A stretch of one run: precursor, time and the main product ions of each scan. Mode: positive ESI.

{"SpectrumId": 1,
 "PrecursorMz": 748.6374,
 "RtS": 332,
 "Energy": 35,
 "ions": {"600.8846": 23.5, "617.2635": 16.9, "650.6573": 28.7, "669.1470": 29.4, "678.9991": 32.5, "696.8162": 52.1, "702.8970": 7.7, "708.5602": 56.1, "717.5355": 83.8, "723.0435": 45.3, "727.5984": 67.7, "730.3939": 36.7, "731.0283": 86.2, "733.4156": 100.0, "735.3497": 9.6}}

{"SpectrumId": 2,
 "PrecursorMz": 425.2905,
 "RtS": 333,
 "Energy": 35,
 "ions": {"225.2226": 27.8, "263.0984": 10.9, "338.1381": 10.6, "339.8114": 12.3, "366.4504": 11.4, "367.9917": 10.0, "369.0895": 9.4, "379.1441": 51.3, "380.4349": 18.2, "384.0932": 100.0, "388.2446": 39.1, "389.4343": 14.4, "394.4557": 20.4, "395.2696": 17.6, "397.8193": 10.3, "402.0081": 13.4, "407.0723": 89.7, "418.8366": 24.5}}

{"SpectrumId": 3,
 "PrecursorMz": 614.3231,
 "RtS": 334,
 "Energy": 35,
 "ions": {"358.9696": 6.3, "480.2662": 5.8, "501.0421": 9.7, "516.2220": 25.7, "524.1818": 13.8, "533.2512": 9.8, "534.0550": 7.1, "535.1186": 6.4, "555.1833": 8.6, "567.4395": 4.7, "568.5699": 6.3, "569.2514": 7.5, "586.9090": 16.1, "590.2666": 19.5, "596.2979": 62.7, "597.8266": 4.7, "605.1633": 100.0, "612.8173": 9.5}}

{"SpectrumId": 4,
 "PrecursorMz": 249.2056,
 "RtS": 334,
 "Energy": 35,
 "ions": {"100.8973": 6.9, "114.9193": 36.2, "117.0480": 15.1, "133.0769": 4.5, "145.0568": 2.3, "159.0142": 2.6, "173.1334": 100.0, "174.9819": 7.9, "189.1274": 4.4, "193.0479": 5.0, "203.0959": 20.4, "205.0110": 4.0, "206.9565": 8.1, "207.9427": 13.1, "208.7982": 4.4, "220.9800": 9.1, "228.8281": 5.1, "231.0098": 21.5}}

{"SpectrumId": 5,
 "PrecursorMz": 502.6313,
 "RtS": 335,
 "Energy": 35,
 "ions": {"205.1759": 37.1, "281.1567": 30.8, "358.3508": 48.5, "415.1317": 16.9, "428.0201": 20.9, "441.4865": 25.5, "455.9944": 23.7, "458.1335": 9.9, "467.0910": 19.9, "478.4385": 70.3, "483.6555": 81.7, "484.7588": 69.2, "485.4388": 100.0, "491.1987": 79.2}}

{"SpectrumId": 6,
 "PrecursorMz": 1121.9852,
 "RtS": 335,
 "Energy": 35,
 "ions": {"666.0765": 3.8, "678.1874": 5.7, "766.0604": 2.1, "766.9933": 2.5, "778.1296": 12.6, "779.0999": 2.9, "786.9975": 2.4, "790.2107": 8.5, "858.1824": 3.4, "870.1803": 3.1, "878.1366": 25.7, "879.2799": 3.3, "890.0021": 34.7, "891.2759": 4.3, "970.0442": 4.3, "990.1113": 100.0, "991.0950": 11.1, "1083.0531": 2.2}}

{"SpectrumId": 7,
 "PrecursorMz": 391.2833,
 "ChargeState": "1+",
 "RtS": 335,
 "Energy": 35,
 "ions": {"148.9530": 100.0, "150.0624": 38.8, "167.0478": 17.1, "168.0621": 5.4, "224.1026": 3.3, "233.0936": 2.2, "279.2350": 19.1, "280.0920": 17.0, "319.3958": 3.9, "322.7695": 2.9, "333.0855": 3.5, "342.1877": 2.8, "349.1568": 10.3, "350.3751": 8.1, "351.2513": 9.7, "368.9774": 4.0, "374.2365": 13.7, "375.4507": 4.0}}

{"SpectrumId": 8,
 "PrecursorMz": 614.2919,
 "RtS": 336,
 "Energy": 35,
 "ions": {"339.2548": 10.4, "347.1780": 7.7, "454.0229": 10.3, "482.0118": 13.1, "502.0596": 33.8, "528.5798": 23.1, "539.3444": 32.3, "543.8511": 88.3, "559.9926": 82.5, "567.6568": 33.3, "568.7603": 78.5, "569.8961": 32.9, "572.6414": 76.4, "578.3032": 49.7, "584.2658": 87.0, "595.9819": 100.0, "602.2715": 22.3, "604.8016": 66.0}}

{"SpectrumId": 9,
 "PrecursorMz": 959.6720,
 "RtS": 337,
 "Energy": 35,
 "ions": {"903.8646": 9.2, "915.7350": 20.0, "922.7279": 17.5, "923.6880": 40.7, "937.4919": 100.0, "939.9914": 29.1, "942.3246": 6.0, "954.4083": 65.0}}

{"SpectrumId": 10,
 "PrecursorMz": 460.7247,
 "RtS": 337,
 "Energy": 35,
 "ions": {"346.0544": 3.1, "364.8509": 2.0, "378.9646": 2.7, "380.1568": 4.5, "414.2189": 5.5, "414.9598": 3.3, "415.9238": 3.0, "417.1357": 2.4, "419.1316": 100.0, "424.3917": 2.1, "432.2097": 2.4, "432.9513": 3.8, "436.3457": 6.9, "438.4411": 6.2, "439.9181": 2.7, "442.3311": 22.4, "443.3280": 5.7}}

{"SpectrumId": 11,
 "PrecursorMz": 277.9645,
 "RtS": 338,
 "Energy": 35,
 "ions": {"123.0488": 2.9, "155.0200": 3.1, "175.0297": 6.7, "179.2281": 3.1, "206.1020": 4.2, "221.1719": 4.8, "231.2414": 14.4, "232.1463": 3.4, "233.2021": 3.7, "234.1241": 3.4, "235.1586": 100.0, "237.0586": 57.6, "242.0625": 5.3, "245.9957": 3.7, "254.8097": 9.0, "257.9082": 2.8, "259.2867": 41.9, "260.0622": 33.6}}

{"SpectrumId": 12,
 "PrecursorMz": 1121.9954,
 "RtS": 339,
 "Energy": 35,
 "ions": {"554.1503": 3.7, "666.3354": 3.0, "678.2897": 7.1, "745.8829": 5.8, "754.3372": 3.0, "766.2899": 2.6, "767.2127": 2.4, "778.1013": 25.8, "790.0996": 6.8, "858.2480": 2.7, "878.2054": 47.7, "879.2676": 4.8, "890.1530": 32.7, "990.2207": 100.0, "991.2792": 6.3}}

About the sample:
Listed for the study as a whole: Petroselinum crispum, blank sample
Acquired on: LTQ-FT (Thermo Fisher Scientific)
This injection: cultivar: Paramount; treatment: cultivation shelf grown; tissue: root
Data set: LC-MS analysis of parsley
